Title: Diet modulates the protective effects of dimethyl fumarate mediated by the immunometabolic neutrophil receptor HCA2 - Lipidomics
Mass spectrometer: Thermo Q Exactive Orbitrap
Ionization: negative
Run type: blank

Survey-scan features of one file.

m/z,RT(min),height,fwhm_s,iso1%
1212.994,32.23,2.4e4,35,-
855.617,32.23,2.4e4,8,-
1408.734,32.23,2.4e4,40,-
1318.696,32.23,2.3e4,26,-
1202.778,32.23,1.9e4,11,-
1283.790,32.23,1.8e4,8,-
969.839,32.26,4.0e4,22,-
1328.726,32.26,2.8e4,9,-
1206.771,32.26,2.5e4,10,-
1051.775,32.26,2.2e4,12,-
712.891,32.26,2.0e4,14,-
861.351,32.26,2.0e4,12,-
668.842,32.26,1.8e4,43,-
1182.721,32.28,3.4e4,20,-
1070.795,32.28,2.5e4,25,-
435.894,32.28,2.3e4,27,-
923.823,32.28,2.2e4,34,-
865.839,32.28,1.9e4,11,-
1138.783,32.31,2.4e4,19,-
886.821,32.31,2.2e4,9,-
1354.761,32.31,1.8e4,12,-
760.779,32.33,2.2e4,28,-
595.423,32.33,1.8e4,11,-
935.799,32.33,1.8e4,12,-
719.484,32.33,1.8e4,7,-
867.857,32.35,3.7e4,30,-
787.847,32.35,3.5e4,155,-
1128.750,32.35,2.4e4,40,-
910.677,32.35,2.3e4,41,-
757.543,32.35,2.2e4,37,-
604.873,32.35,2.1e4,58,-
740.894,32.35,2.0e4,19,-
1267.054,32.37,2.0e4,12,-
1305.112,32.39,2.5e4,103,-
1071.822,32.39,2.4e4,24,-
837.751,32.39,2.3e4,18,-
453.927,32.42,2.9e4,184,-
848.866,32.42,2.4e4,31,-
330.964,32.42,2.4e4,110,-
821.841,32.42,2.3e4,9,-
808.837,32.42,2.2e4,34,-
889.830,32.42,2.0e4,9,-
992.775,32.44,2.6e4,85,-
1055.787,32.44,2.1e4,18,-
1003.832,32.44,2.1e4,8,-
439.102,32.44,1.8e4,31,-
956.708,32.44,1.8e4,9,-
649.859,32.44,1.7e4,29,-
908.860,32.46,1.9e4,19,-
265.148,32.46,1.8e4,12,-
1274.758,32.46,1.7e4,17,-
900.648,32.49,3.2e4,28,-
976.847,32.49,2.9e4,36,-
753.853,32.49,2.4e4,16,-
1128.899,32.49,2.3e4,15,-
1361.174,32.49,2.2e4,17,-
1061.794,32.49,2.0e4,12,-
1333.147,32.49,2.0e4,16,-
818.554,32.51,2.6e4,94,-
784.536,32.51,2.2e4,83,-
1217.778,32.51,2.1e4,19,100
718.445,32.51,2.0e4,15,-
714.929,32.51,2.0e4,31,-
838.849,32.51,1.9e4,11,-
566.130,32.51,1.8e4,14,-
935.845,32.53,3.6e4,68,-
1389.203,32.53,2.7e4,11,-
1105.814,32.53,2.0e4,20,-
896.755,32.53,1.9e4,15,-
1192.755,32.55,2.7e4,16,-
760.862,32.55,2.6e4,19,-
1127.900,32.55,2.4e4,27,-
1462.708,32.55,2.1e4,16,-
1223.028,32.58,2.6e4,12,-
1107.806,32.58,2.1e4,16,-
283.264,32.58,2.0e4,22,-
1240.024,32.60,2.7e4,79,-
636.761,32.60,2.5e4,39,-
663.848,32.60,2.4e4,84,-
788.813,32.60,2.4e4,145,-
991.811,32.60,2.4e4,18,-
600.854,32.60,2.0e4,18,-
1095.819,32.62,2.6e4,26,-
497.813,32.62,1.9e4,11,-
599.881,32.65,2.4e4,68,-
697.400,32.65,2.0e4,7,-
1766.949,32.65,1.9e4,16,-
707.429,32.69,3.5e4,416,-
1666.960,32.69,2.9e4,88,-
647.861,32.69,2.2e4,15,-
701.445,32.69,2.1e4,26,-
692.447,32.69,2.1e4,20,-
479.803,32.69,2.0e4,29,-
844.585,32.71,5.0e4,32,-
695.403,32.73,3.7e4,262,-
1394.720,32.73,3.0e4,160,-
1060.762,32.73,2.6e4,31,-
780.878,32.73,2.3e4,27,-
888.599,32.73,2.2e4,7,-
838.080,32.73,2.0e4,27,-
